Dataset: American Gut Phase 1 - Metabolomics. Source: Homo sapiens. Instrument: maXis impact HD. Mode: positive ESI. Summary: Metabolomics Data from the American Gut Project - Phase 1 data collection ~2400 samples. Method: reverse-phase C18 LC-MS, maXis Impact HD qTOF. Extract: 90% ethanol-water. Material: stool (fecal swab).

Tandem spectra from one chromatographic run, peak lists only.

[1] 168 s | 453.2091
strong (>30%): 453.2093 451.2148
weak (<5%): 393.2097

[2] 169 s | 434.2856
strong (>30%): 415.2542 133.0854 89.0594
medium (5-30%): 432.2802 416.2572 221.1369 177.1113
weak (<5%): 417.2588 327.2043 265.1644 134.0882 90.0629

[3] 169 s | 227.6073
strong (>30%): 207.0498 205.0906 183.0764 163.0315 161.0652
medium (5-30%): 224.0297 209.1308 199.1006 189.0473 148.0574 138.1242 131.9696 113.0336 111.0418

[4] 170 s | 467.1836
strong (>30%): 467.1894 465.1973
medium (5-30%): 438.9963 408.1927 407.1925 398.2159 329.1129 310.8427 283.2292 267.1023 233.0775 186.1026 178.1432 159.0089

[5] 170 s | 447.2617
strong (>30%): 429.2337 103.0396
medium (5-30%): 447.2615 430.2407 411.2209 393.2140 385.2053 221.1405 207.1172 191.0887 177.1119 147.0716 133.0847 89.0609

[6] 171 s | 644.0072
strong (>30%): 644.0126 641.0040
medium (5-30%): 641.5316 602.0181 570.2542 562.0291 547.3300 540.2671 468.9669 411.1258 403.1497 310.9286 300.0425 204.0616

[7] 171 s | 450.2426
strong (>30%): 433.2302 394.2285 393.2140
medium (5-30%): 447.7036 395.2203 341.1366 340.1713 309.1546 288.1931 237.1360 229.2778 143.1199 103.0363 90.0663

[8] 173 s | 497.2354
strong (>30%): 497.2372
medium (5-30%): 495.2403 477.0719
weak (<5%): 361.0223 272.1850 266.8842 236.0472 209.1200 204.0770 187.0869 178.1048 174.0546 116.0748 90.9772

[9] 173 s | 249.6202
strong (>30%): 233.0661 227.1042 207.0571 205.0967 189.0424 163.0300 139.0528
medium (5-30%): 234.7622 226.8787 225.1555 225.0650 218.1056 181.0374 149.0236

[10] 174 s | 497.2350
strong (>30%): 497.2369 495.2404
weak (<5%): 495.0376 454.2739 437.2462 422.9821 419.1982 391.0018 263.0455 261.1284 231.0602 197.0845 163.0254 138.0447

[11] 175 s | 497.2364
strong (>30%): 495.2405
medium (5-30%): 497.2373 437.2339
weak (<5%): 438.2391

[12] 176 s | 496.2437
strong (>30%): 496.2436 437.2375
medium (5-30%): 439.2437 438.2361
weak (<5%): 493.2982 453.2035 448.8878 414.4890 236.0363 183.0817

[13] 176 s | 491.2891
strong (>30%): 474.2630 473.2601 133.0853 103.0381 89.0593
medium (5-30%): 491.2884 437.2356 427.2523 323.1643 239.1487 191.0909 177.1142 147.0633 87.0452

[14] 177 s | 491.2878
strong (>30%): 473.2622 437.2360 177.1109
medium (5-30%): 473.1021 463.7561 371.2252 309.1868 235.1196 163.0920 149.1361 133.0850 103.0362 89.0596 87.0431

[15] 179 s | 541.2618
strong (>30%): 541.2622
medium (5-30%): 539.2659
weak (<5%): 518.2076 475.1411 455.0155 454.2448 450.2101 449.1947 408.2860 333.0237 291.1912 283.0673 230.1330 110.0688

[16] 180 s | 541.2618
strong (>30%): 541.2624 539.2693
weak (<5%): 481.2805 341.3147

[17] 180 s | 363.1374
strong (>30%): 363.1344 294.1053 140.0816
medium (5-30%): 276.0888 261.0704 259.0440 224.0673 222.0515 155.0304 141.0869 141.0047 138.0594 133.0841 124.0768

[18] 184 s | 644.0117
strong (>30%): 644.0076
medium (5-30%): 641.9984 641.0027 602.0233 582.0220 454.0925 437.9213 425.0600 364.0473 349.0679 328.1405 293.9638 274.0865 132.0916

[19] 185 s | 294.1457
strong (>30%): 271.1296 233.0704
medium (5-30%): 251.0756 249.1166 234.0765 225.0621 218.0956 207.0535 205.0889 189.0450 183.0780 174.0708 171.0387 134.0947

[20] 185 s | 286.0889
strong (>30%): 286.0901
medium (5-30%): 268.0776 156.0079 121.0134
weak (<5%): 268.1995 240.0483 226.0657 199.0415 197.0866 144.0796 133.0806 121.0827 116.0482 97.1024

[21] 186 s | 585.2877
strong (>30%): 583.2950
medium (5-30%): 585.2905 525.2887
weak (<5%): 583.2186 526.2952

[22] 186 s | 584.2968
strong (>30%): 584.2988 525.2894
medium (5-30%): 526.2850
weak (<5%): 561.2952 558.0138 532.3770 522.8124 491.6616 470.0204 456.0023 355.1908 277.0928 269.0737 265.0154

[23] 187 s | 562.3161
strong (>30%): 547.3340 133.0850 89.0589
medium (5-30%): 548.3322 459.2795 397.2497 295.1723 265.1631 235.1176 221.1355 177.1104 175.0959 103.0388
weak (<5%): 178.1125

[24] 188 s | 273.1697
strong (>30%): 273.1677
medium (5-30%): 251.8638 228.0650 196.9944 194.1754 189.9962 187.1016 165.0001 145.0525 144.0431 134.0500 108.0463 105.0322 86.0992

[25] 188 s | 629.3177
strong (>30%): 629.3159
medium (5-30%): 627.3242 315.1526
weak (<5%): 566.9654 551.1310 493.1254 427.1883 383.1163 323.1396 317.1559 225.9225 213.1211 164.1080 89.1079

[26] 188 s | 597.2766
strong (>30%): 597.2745
medium (5-30%): 595.3342 594.3699 539.2698 537.1855 481.2529 425.2173 407.1261 383.2211 383.1245 373.1455 226.0443 200.0352 143.1298

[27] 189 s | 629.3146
strong (>30%): 629.3141 627.3198
medium (5-30%): 540.7881 213.1293 140.0715
weak (<5%): 626.2048 581.8996 371.2276 302.9796 299.0751 238.1510 204.8927 180.0116 168.1383

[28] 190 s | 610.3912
strong (>30%): 608.3850 591.3600 133.0858
medium (5-30%): 592.3646 177.1122 89.0590
weak (<5%): 610.3880 593.3633 547.3314 221.1381 175.0963 131.0684 90.0622 87.0429

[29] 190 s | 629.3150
strong (>30%): 627.3186
medium (5-30%): 629.3207 570.3160 569.3094

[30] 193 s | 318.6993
strong (>30%): 177.1141 155.0993 133.0850 89.0595
medium (5-30%): 317.1544 283.1093 239.1472 199.1292 146.0905 124.0814 102.0679 90.0632 87.0448 80.0531

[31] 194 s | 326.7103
strong (>30%): 133.0886 89.0590
medium (5-30%): 325.1538 325.1308 312.9773 294.1295 284.2376 199.1318 188.1007 168.1099 166.0898 155.0991 148.8768 144.0791

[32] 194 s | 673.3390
strong (>30%): 673.3458 671.3466
medium (5-30%): 671.2783 613.3406
weak (<5%): 649.9896 614.3438 590.5746 516.2451 454.5373 372.9990

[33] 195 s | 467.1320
strong (>30%): 467.1332 311.0670 244.0737
medium (5-30%): 465.2630 398.1155 312.0712 294.0630 293.0547 247.0800 224.0607 157.0437 127.0369 123.0573 122.0302

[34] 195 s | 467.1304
strong (>30%): 467.1303
medium (5-30%): 465.2709 449.1241 312.0671 311.0681 293.0547 245.0746 244.0743 227.0467 224.0651 157.0446 123.0553 122.0269
weak (<5%): 123.0279

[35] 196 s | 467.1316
strong (>30%): 467.1346 244.0772
medium (5-30%): 465.2607 458.0157 451.2498 449.1211 390.6537 381.0677 311.0623 295.0498 227.0565 224.0615 155.0313 131.0016

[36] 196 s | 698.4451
strong (>30%): 696.4384 679.4094 133.0854 89.0597
medium (5-30%): 698.4481 680.4121 177.1127
weak (<5%): 681.4183 178.1128 175.1005 87.0466

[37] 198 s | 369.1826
strong (>30%): 369.1842
medium (5-30%): 367.2060 367.1474 321.1241 298.0977 294.0752 283.1726 160.1133 155.0618 133.0846 127.0401 122.0671 118.9743 95.0577

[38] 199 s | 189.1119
strong (>30%): 189.1146 171.1037 125.0973
medium (5-30%): 186.1022 167.0421 143.1079 132.1030 117.0527 107.0841 97.1000 94.0714 83.0847 81.0697
weak (<5%): 165.1528

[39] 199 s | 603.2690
strong (>30%): 415.1646 263.0806 245.0705
medium (5-30%): 417.1700 416.1649 227.0594 209.0502
weak (<5%): 600.2737 433.1752 281.0919 264.0792 246.0743 179.0365

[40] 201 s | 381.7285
strong (>30%): 373.2134 210.1145 177.1119 166.0879 144.0770 133.0848 89.0588
medium (5-30%): 373.7152 351.1970 232.1282 188.1097 173.0801 151.0683 103.0371

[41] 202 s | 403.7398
strong (>30%): 395.2272 232.1272 210.1179 188.1055 177.1124 166.0903 133.0849 89.0595
medium (5-30%): 395.7352 384.2405 254.1417 221.1377 144.0773 90.0625

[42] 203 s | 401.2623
strong (>30%): 395.2293 177.1085 166.0936 133.0874 89.0603
medium (5-30%): 401.2683 384.2418 381.2090 339.2285 243.1495 221.1361 188.1049 111.0750 102.0652

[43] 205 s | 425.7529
strong (>30%): 417.7392 417.2427 232.1309 210.1163 188.1032 177.1121 166.0928 144.0773 133.0859 89.0584
medium (5-30%): 406.2508 276.1609 254.1466 155.1013

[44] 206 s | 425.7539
strong (>30%): 417.7479 417.2437 210.1144 188.1038 177.1129 166.0909 144.0788 133.0865 89.0591
medium (5-30%): 406.2454 276.1564 232.1321 221.1357 134.0863

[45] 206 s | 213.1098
strong (>30%): 213.1075
medium (5-30%): 208.1713 205.1507 203.1369 199.0246 178.1424 165.9397 151.1136 144.0819 129.1120 125.9902 125.0578

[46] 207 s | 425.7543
strong (>30%): 320.1756 283.1849 254.1460 221.1403 210.1191 188.1053 177.1149 166.0897 144.0785 133.0823 102.0662 89.0570
medium (5-30%): 417.2386 111.0696

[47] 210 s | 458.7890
strong (>30%): 457.2341 221.1390 199.1270 177.1124 133.0854 89.0594
medium (5-30%): 450.2750 283.1735 243.1510 210.1171 188.1047 166.0898 155.0992 144.0753

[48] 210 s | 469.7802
strong (>30%): 461.2656 232.1304 188.1045 177.1115 166.0891 144.0781 133.0853 89.0597
medium (5-30%): 469.7867 462.2666 450.7786 450.2647 244.0744 221.1369

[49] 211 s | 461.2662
strong (>30%): 221.1412 177.1111 166.0896 133.0854 89.0593
medium (5-30%): 461.2599 265.1678 243.1547 232.1326 210.1198 199.1286 188.1019 178.1144 102.0643

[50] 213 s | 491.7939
strong (>30%): 483.7821 483.2842 480.7979 254.1438 232.1268 210.1154 188.1028 177.1115 166.0897 133.0854 89.0595
medium (5-30%): 276.1559 221.1354 144.0771

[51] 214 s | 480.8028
strong (>30%): 221.1403 199.1268 177.1126 155.0984 133.0845 89.0586
medium (5-30%): 479.2483 243.1543 210.1160 166.0903 144.0772 131.0693 103.0399 87.0459

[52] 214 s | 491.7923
strong (>30%): 483.7825 483.2799 475.2233 472.2894 254.1456 193.0491 188.1061 177.1105 144.0775 133.0879 89.0594
medium (5-30%): 484.2939 237.0719 221.1445

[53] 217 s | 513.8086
strong (>30%): 505.2942 251.0809 221.1388 177.1119 133.0849 89.0596
medium (5-30%): 513.8051 511.1840 338.1252 320.1112 232.1278 199.1274 131.0696 102.0675

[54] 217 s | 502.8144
strong (>30%): 221.1375 177.1126 133.0854 89.0595
medium (5-30%): 265.1672 243.1495 199.1246 193.0487 188.1060 178.1114 155.1004 144.0795 104.0434 103.0381

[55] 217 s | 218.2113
strong (>30%): 218.2094
medium (5-30%): 213.9372 205.0898 200.1529 196.1567 177.1119 166.9479 88.0742
weak (<5%): 201.0386 195.0299 184.9616 136.9314 106.0823 102.0917

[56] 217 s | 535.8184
strong (>30%): 535.8179 527.8074 527.3088 525.3315 524.8339 254.1439 210.1174 188.1009 177.1111 166.0914 133.0852 89.0596
medium (5-30%): 221.1380 193.0485

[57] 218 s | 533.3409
strong (>30%): 527.3066 276.1566 254.1458 193.0488 177.1113 133.0865 89.0606
medium (5-30%): 531.2599 527.8062 525.3387 519.2391 232.1329 221.1374 144.0748

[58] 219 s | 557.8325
strong (>30%): 557.8333 549.8185 549.3171 210.1196 177.1120 133.0865 89.0592
medium (5-30%): 555.3588 547.3417 546.8423 254.1427 232.1277 221.1397 188.1036

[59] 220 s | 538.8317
strong (>30%): 177.1114 133.0843 89.0590
medium (5-30%): 243.1524 221.1377 199.1255 193.0533 168.1078 155.0997 124.0821 103.0400 102.0691 87.0429 80.0545

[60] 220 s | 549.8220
strong (>30%): 177.1111 166.0905 133.0853 89.0583
medium (5-30%): 547.3481 393.2056 254.1396 243.1469 232.1235 221.1357 210.1191 199.1273 193.0460 188.1035

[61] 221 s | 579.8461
strong (>30%): 579.8454 571.8333 571.3300 568.8584 193.0499 177.1110 133.0849 89.0588
medium (5-30%): 577.8685 569.3602 298.1693 276.1544 221.1372 188.1046

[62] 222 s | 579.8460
strong (>30%): 579.8436 571.8360 571.3340 563.2647 237.0746 193.0495 177.1110 133.0867 89.0582
medium (5-30%): 577.8705 572.3249 569.3621 568.8531 221.1394

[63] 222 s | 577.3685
strong (>30%): 577.3638 571.8341 571.3334 569.3584 568.8542 193.0500 177.1141 166.0904 149.0227 144.0751 133.0872 89.0596
medium (5-30%): 320.1904 254.1392

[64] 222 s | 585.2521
strong (>30%): 585.2534 582.8263 582.3207
medium (5-30%): 583.3275 575.8405 177.1127 133.0847 89.0608
weak (<5%): 582.2386 579.3220 560.3242 349.6778 265.1591 168.1093

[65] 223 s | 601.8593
strong (>30%): 601.8604 593.3499 133.0854 89.0571
medium (5-30%): 599.8967 599.3994 593.8493 591.3674 590.8738 210.1152 188.1056 177.1110 166.0949 144.0747

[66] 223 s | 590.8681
strong (>30%): 589.3144 221.1359 177.1127 133.0854 89.0594
medium (5-30%): 590.8640 276.1591 265.1626 243.1537 210.1173 188.1059 166.0917 144.0793 117.0905

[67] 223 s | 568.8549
strong (>30%): 221.1358 177.1122 133.0851 103.0376 89.0583
medium (5-30%): 567.2959 298.1703 295.7039 276.1603 265.1515 199.1252 178.1117 166.0941 80.0525

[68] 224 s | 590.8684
strong (>30%): 589.3165 221.1378 177.1124 133.0869 89.0587
medium (5-30%): 590.8618 582.3604 254.1413 232.1298 210.1182 175.0960 166.0883 144.0773 87.0459

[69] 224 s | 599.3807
strong (>30%): 599.3809 593.3480 590.8707 276.1598 221.1362 177.1120 133.0862 89.0588
medium (5-30%): 593.8434 298.1688 232.1309 210.1199 188.1052 166.0930

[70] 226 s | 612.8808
strong (>30%): 611.3276 133.0871 89.0601
medium (5-30%): 612.8800 274.1987 254.1415 232.1287 221.1358 210.1185 199.1117 188.1008 177.1122 166.0886 146.0911

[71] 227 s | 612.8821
strong (>30%): 611.3211 265.1649 177.1125 133.0860 89.0586
medium (5-30%): 609.8528 232.1351 221.1348 199.1287 188.1044 166.0903 144.0815 103.0381 87.0431

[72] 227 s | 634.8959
strong (>30%): 633.3373 177.1121 133.0854 89.0595
medium (5-30%): 634.8956 339.7196 265.1626 254.1392 243.1488 199.1318 188.1065 166.0885 102.0673 87.0422

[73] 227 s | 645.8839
strong (>30%): 645.8839 644.0059 643.9116 177.1116 133.0842 89.0613
medium (5-30%): 643.4055 643.2578 638.3751 637.8789 637.3632 635.3936 634.8948 144.0774

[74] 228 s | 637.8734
strong (>30%): 221.1382 177.1097 133.0860 89.0585
medium (5-30%): 635.3893 634.8934 276.1534 254.1503 210.1154 199.1236 188.1059 178.1170 166.0906 87.0432

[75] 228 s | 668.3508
strong (>30%): 668.3538 665.9183 665.4217 659.8959 651.3331 254.1382 237.0777 193.0497 177.1146 133.0865 89.0606
medium (5-30%): 660.3942 659.3834 144.0786

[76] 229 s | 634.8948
strong (>30%): 177.1121 133.0844 89.0610
medium (5-30%): 633.3400 276.1517 262.1999 254.1468 243.1503 210.1116 191.0881 188.1028 166.0839 124.0810 103.0381

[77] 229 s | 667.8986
strong (>30%): 667.8973 665.4258 659.3887 656.9077 193.0475 177.1138 133.0849 89.0590
medium (5-30%): 665.9312 660.3948 659.8851 254.1443 237.0761 221.1399

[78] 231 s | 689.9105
strong (>30%): 689.9080 687.9286 687.4258 177.1122 133.0882 89.0602
medium (5-30%): 687.2943 686.0150 681.8970 679.4219 221.1438 208.1339 188.1041 155.0974

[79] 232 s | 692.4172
strong (>30%): 690.4106 689.9127 529.3226 265.1654 221.1403 177.1124 133.0861 89.0586 87.0430
medium (5-30%): 689.0289 682.3956 199.1263 166.0934 131.0695

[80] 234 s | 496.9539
strong (>30%): 232.1311 188.1017 177.1101 166.0950 144.0755 133.0850 89.0602
medium (5-30%): 495.3232 276.1580 254.1434 191.7747 159.1089 90.0616 80.0538

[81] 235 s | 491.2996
strong (>30%): 177.1118 133.0856 89.0587
medium (5-30%): 351.1960 265.1631 254.1405 221.1393 166.0907 155.0981 146.0945 124.0811 102.0676 87.0429 80.0554

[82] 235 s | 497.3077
strong (>30%): 221.1360 177.1129 166.0887 133.0874 89.0596
medium (5-30%): 254.1475 215.1259 210.1185 188.1029 168.1060 155.0998 144.0784 124.0822 102.0675

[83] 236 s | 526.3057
strong (>30%): 210.1148 166.0893 144.0759 133.0855 89.0592
medium (5-30%): 523.2665 521.6278 518.9713 481.2527 276.1542 254.1431 232.1282 177.1115 102.0668

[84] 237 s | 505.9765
strong (>30%): 177.1145 133.0865 124.0812 89.0583
medium (5-30%): 221.1371 199.1255 188.1031 168.1088 155.0991 146.0944 102.0694 90.0644 87.0421 80.0538

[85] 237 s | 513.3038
strong (>30%): 177.1157 133.0861 89.0588
medium (5-30%): 276.1640 265.1453 243.1423 215.1258 210.1121 188.1014 166.0891 155.0975 144.0815 134.0892 80.0546

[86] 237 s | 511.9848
strong (>30%): 177.1141 133.0876 89.0583
medium (5-30%): 221.1367 210.1216 199.1346 190.1204 188.1032 166.0906 144.0776 134.0885 124.0820 117.0936 102.0684

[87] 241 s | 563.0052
strong (>30%): 199.1259 177.1133 133.0847 89.0590
medium (5-30%): 221.1365 188.1040 175.0987 168.1109 155.0984 146.0932 124.0813 102.0680 87.0428 80.0547

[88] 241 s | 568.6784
strong (>30%): 177.1137 133.0853 89.0588
medium (5-30%): 564.9957 331.2167 300.1984 243.1536 168.1060 166.0875 144.0770 131.0762 124.0819 87.0428 80.0530

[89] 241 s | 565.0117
strong (>30%): 221.1390 177.1111 133.0854 89.0588
medium (5-30%): 265.1694 243.1514 210.1162 199.1281 155.1001 146.0937 124.0807 117.0919 102.0682 80.0545

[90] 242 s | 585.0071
strong (>30%): 215.1283 210.1229 177.1137 133.0861 89.0586
medium (5-30%): 585.0024 583.3766 579.3217 265.1739 232.1311 166.0905 155.0998 134.0924 87.0428

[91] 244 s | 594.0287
strong (>30%): 221.1392 177.1127 155.0987 133.0853 89.0593
medium (5-30%): 265.1670 243.1431 199.1258 168.1068 146.0939 124.0851 103.0377 102.0633 87.0451
